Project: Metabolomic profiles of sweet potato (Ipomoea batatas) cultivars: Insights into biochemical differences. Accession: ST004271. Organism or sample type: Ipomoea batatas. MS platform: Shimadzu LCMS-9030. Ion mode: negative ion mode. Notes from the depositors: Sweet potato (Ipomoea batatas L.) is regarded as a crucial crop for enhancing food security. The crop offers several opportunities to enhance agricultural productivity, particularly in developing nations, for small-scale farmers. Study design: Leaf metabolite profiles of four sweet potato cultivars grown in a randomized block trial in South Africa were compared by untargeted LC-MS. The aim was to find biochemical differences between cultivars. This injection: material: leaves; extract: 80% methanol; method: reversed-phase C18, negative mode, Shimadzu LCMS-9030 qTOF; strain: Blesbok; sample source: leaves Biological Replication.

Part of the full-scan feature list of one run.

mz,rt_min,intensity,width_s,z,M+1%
590.2912,4.79,9.4e2,12,-,-
629.2265,4.79,9.1e2,6,-,-
225.1494,4.80,1.1e3,4,-,-
517.2305,4.80,1.1e3,2,-,-
223.1338,4.80,1.1e3,4,-,-
678.2363,4.80,9.1e2,2,-,-
515.2554,4.80,1.2e3,3,-,-
775.3545,4.80,2.2e3,5,-,-
571.4012,4.80,1.1e3,6,-,-
597.2462,4.81,9.8e2,1,-,-
495.2253,4.81,9.3e2,9,-,-
785.3834,4.81,2.2e3,6,1,46
539.2149,4.81,1.7e3,7,-,-
495.2506,4.81,1.6e3,4,-,-
516.7242,4.82,2.9e3,4,2,47
609.2582,4.82,1.8e3,9,-,-
643.2773,4.82,1.1e3,7,-,-
678.2318,4.82,1.1e3,4,-,-
447.2603,4.82,3.3e3,6,1,27
515.2484,4.82,1.2e3,7,-,-
619.2628,4.83,1.4e3,7,-,-
555.2437,4.83,1.2e3,6,-,-
522.2481,4.83,2.3e3,6,1,33
813.4147,4.83,1.2e3,7,-,-
777.3534,4.83,1.1e3,6,-,-
540.2163,4.84,9.9e2,5,-,-
515.2849,4.84,1.4e3,7,-,-
285.2074,4.84,1.2e3,4,-,-
592.3062,4.85,1.1e3,12,-,-
491.2778,4.85,1.0e3,6,-,-
538.2358,4.86,3.5e3,7,-,-
559.2496,4.86,1.8e3,6,-,-
239.1290,4.86,1.5e3,5,-,-
599.2841,4.86,1.1e3,5,-,-
551.2146,4.86,1.3e3,7,-,-
538.7377,4.87,2.0e3,6,2,46
221.1546,4.87,1.5e3,4,-,-
583.2780,4.87,1.8e3,3,1,36
591.3030,4.88,3.1e3,11,-,-
579.2592,4.88,2.5e3,11,-,-
598.2816,4.88,2.4e3,6,-,-
915.4473,4.88,1.3e3,7,-,-
610.3011,4.88,1.3e3,6,-,-
589.2877,4.88,2.7e3,12,-,-
287.2228,4.88,2.6e3,6,-,-
361.1638,4.88,3.0e3,5,-,-
321.1379,4.89,3.7e3,6,-,-
236.1053,4.89,2.7e3,5,1,21
223.1107,4.90,1.3e3,7,-,-
545.2981,4.90,1.2e3,13,-,-
749.3400,4.92,1.1e3,7,-,-
442.1913,4.93,3.1e3,6,1,31
604.2597,4.93,1.3e3,5,2,57
417.1925,4.97,3.0e3,5,1,32
311.1872,4.97,1.0e3,5,-,-
727.3776,4.99,1.6e3,5,1,39
194.0822,5.00,1.3e3,5,-,-
841.4097,5.00,1.1e3,5,-,-
553.2275,5.00,1.4e3,6,-,-
583.2167,5.01,9.8e2,5,-,-
814.4180,5.02,1.4e3,6,-,-
447.2600,5.02,3.1e3,6,-,-
448.2678,5.03,1.6e3,6,-,-
479.2045,5.03,1.1e3,7,-,-
741.3924,5.03,1.1e3,7,-,-
813.4148,5.04,3.5e3,5,-,-
341.2340,5.04,1.6e3,10,-,-
466.1914,5.04,1.5e3,7,-,-
445.2450,5.05,3.3e3,8,1,27
307.1916,5.07,1.1e3,5,-,-
841.4110,5.10,9.7e2,6,-,-
585.2597,5.12,1.1e3,4,-,-
738.3649,5.13,1.2e3,13,-,-
737.3620,5.15,3.3e3,12,-,-
449.1749,5.15,1.2e3,5,-,-
459.2036,5.16,1.0e3,7,-,-
727.3332,5.17,1.3e3,12,-,-
251.1652,5.17,1.1e3,7,-,-
691.3561,5.18,1.7e3,12,-,-
477.2235,5.19,9.4e2,7,-,-
765.3545,5.21,2.4e3,6,1,45
859.4199,5.22,1.5e3,8,1,48
403.1771,5.22,1.3e3,6,-,-
523.2911,5.24,3.4e3,6,-,-
593.1316,5.24,2.8e3,6,1,42
903.4470,5.25,1.3e3,6,-,-
561.2098,5.27,1.7e3,9,-,-
695.3512,5.27,1.7e3,6,-,-
524.2950,5.27,1.0e3,7,-,-
565.2794,5.27,2.9e3,11,-,-
550.1089,5.27,1.1e3,5,-,-
567.2775,5.28,1.1e3,6,-,-
549.1049,5.28,3.1e3,6,-,-
305.1761,5.28,2.2e3,6,1,23
647.2725,5.30,2.3e3,6,1,42
653.4427,5.31,1.9e3,5,1,43
468.2071,5.32,3.7e3,7,-,-
603.2826,5.32,1.2e3,6,-,-
573.3292,5.34,1.5e3,5,1,40
661.2568,5.34,1.2e3,5,-,-
253.1032,5.34,1.4e3,7,-,-
469.2115,5.34,1.0e3,8,-,-
472.2642,5.36,1.8e3,6,-,-
873.4358,5.37,1.5e3,5,-,-
431.1848,5.37,1.1e3,5,-,-
566.2825,5.40,1.0e3,11,-,-
354.2265,5.41,9.9e2,5,-,-
529.3026,5.41,2.1e3,11,-,-
573.2891,5.41,1.1e3,6,-,-
307.1919,5.42,1.1e3,7,-,-
375.1812,5.43,9.3e2,3,-,-
377.1952,5.44,1.7e3,6,-,-
470.2231,5.44,1.3e3,7,-,-
126.9046,5.45,1.9e3,89,-,-
479.2657,5.45,1.4e3,4,-,-
469.2221,5.48,1.9e3,4,-,-
360.2760,5.49,1.6e3,5,-,-
471.2357,5.49,1.5e3,2,-,-
505.2815,5.52,3.1e3,7,-,-
325.2025,5.52,2.2e3,6,-,-
537.3081,5.52,1.2e3,7,-,-
387.2870,5.52,1.1e3,6,-,-
506.2848,5.53,1.1e3,11,-,-
622.3015,5.54,9.5e2,7,-,-
429.2502,5.54,3.5e3,7,1,31
507.2964,5.55,1.3e3,7,-,-
537.2329,5.56,1.1e3,5,-,-
569.1704,5.57,1.0e3,5,-,-
472.2644,5.57,2.6e3,6,-,-
447.1351,5.60,3.0e3,8,1,24
797.4199,5.61,3.4e3,6,1,46
233.1547,5.68,1.5e3,6,-,-
629.2268,5.69,1.3e3,5,-,-
717.2933,5.69,1.4e3,9,1,55
360.2762,5.69,1.3e3,4,-,-
311.2232,5.69,1.5e3,4,-,-
291.1967,5.71,3.0e3,6,-,-
632.2814,5.73,1.7e3,6,-,-
587.2874,5.74,2.7e3,6,-,-
693.3353,5.74,2.0e3,5,-,-
588.2904,5.75,1.3e3,7,-,-
221.1548,5.76,1.3e3,5,-,-
463.2707,5.79,1.5e3,6,-,-
432.2484,5.79,2.0e3,6,-,-
433.2597,5.81,3.2e3,5,-,-
434.2636,5.82,9.1e2,5,-,-
725.3981,5.85,1.2e3,6,1,51
531.2822,5.88,2.4e3,6,1,35
707.3509,5.90,3.1e3,6,1,37
315.2544,5.91,1.7e3,5,-,-
353.1789,5.93,1.1e3,11,-,-
269.1314,5.93,1.3e3,8,-,-
144.9231,5.98,9.5e2,24,-,-
461.2317,5.99,1.8e3,8,-,-
741.1479,6.01,1.6e3,6,-,-
393.1375,6.01,1.2e3,5,1,42
673.3456,6.02,1.2e3,7,-,-
549.2384,6.03,1.6e3,10,-,-
708.3540,6.03,1.3e3,6,-,-
709.3234,6.04,1.1e3,6,-,-
429.1875,6.04,1.1e3,4,-,-
707.3510,6.05,3.4e3,6,-,-
529.2486,6.05,1.6e3,5,-,-
291.1966,6.05,2.2e3,6,-,-
695.3510,6.06,1.6e3,6,1,44
593.2092,6.06,1.3e3,5,-,-
531.2585,6.08,1.3e3,4,-,-
250.1448,6.08,2.3e3,6,-,-
883.4203,6.08,1.7e3,7,-,-
575.3081,6.09,1.3e3,5,-,-
355.1953,6.10,9.5e2,11,-,-
719.2224,6.10,3.6e3,6,-,-
341.1795,6.10,1.0e3,6,-,-
673.2172,6.11,1.4e3,6,-,-
721.2242,6.11,1.3e3,5,-,-
627.2119,6.11,2.7e3,5,-,-
628.2137,6.11,1.8e3,5,1,43
315.2542,6.11,1.5e3,5,-,-
720.2248,6.12,2.3e3,6,-,-
263.1652,6.14,1.1e3,3,-,-
463.2476,6.16,1.5e3,4,-,-
545.2973,6.17,2.8e3,3,1,26
547.2687,6.17,1.8e3,2,-,-
461.2319,6.17,1.1e3,5,-,-
841.3266,6.19,1.8e3,18,-,-
711.5187,6.19,1.6e3,1,-,-
779.3250,6.20,3.3e3,18,-,-
712.4950,6.20,1.7e3,2,-,-
789.4981,6.20,1.7e3,1,-,-
809.4485,6.20,1.4e3,2,-,-
677.0779,6.20,9.5e2,2,-,-
724.8306,6.20,1.6e3,2,-,-
675.6328,6.20,1.4e3,2,-,-
676.2405,6.20,1.3e3,2,-,-
713.5254,6.20,1.2e3,1,-,-
713.4922,6.21,1.7e3,2,-,-
676.2011,6.21,1.3e3,2,-,-
757.3434,6.21,3.7e3,16,-,-
722.9053,6.21,2.3e3,5,-,-
743.3465,6.21,1.9e3,14,1,40
